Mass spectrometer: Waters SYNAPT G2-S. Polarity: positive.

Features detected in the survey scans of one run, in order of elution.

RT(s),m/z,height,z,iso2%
139,387.128,3.6e2,-,-
139,577.361,3.6e2,-,-
139,664.446,3.4e2,-,-
139,430.084,2.7e2,-,-
140,423.155,4.7e2,-,-
140,139.986,3.4e2,-,-
140,391.203,3.2e2,-,-
140,332.623,2.7e2,-,-
141,689.189,5.4e2,-,-
141,266.995,5.0e2,-,-
141,310.163,3.8e2,-,-
141,377.093,3.4e2,-,-
141,726.217,3.1e2,-,-
142,445.287,3.0e2,-,-
144,266.115,4.2e2,-,-
144,277.103,3.2e2,-,-
145,185.078,6.2e2,-,-
145,332.353,5.3e2,-,-
145,763.215,4.5e2,-,-
145,613.380,3.8e2,-,-
145,375.209,3.0e2,-,-
145,726.227,3.0e2,-,-
146,336.149,5.3e2,-,-
146,224.088,3.6e2,-,-
147,523.593,4.1e2,-,-
147,361.086,3.9e2,-,-
147,342.014,3.7e2,-,-
147,504.100,3.3e2,-,-
147,385.286,3.0e2,-,-
147,132.100,2.9e2,-,-
147,332.109,2.8e2,-,-
147,659.471,2.7e2,-,-
148,413.261,3.2e2,-,-
148,199.177,3.1e2,-,-
149,261.127,3.3e2,-,-
150,537.152,5.8e2,-,-
150,327.377,4.3e2,-,-
150,416.032,3.1e2,-,-
150,703.498,2.8e2,-,-
151,836.235,6.0e2,-,-
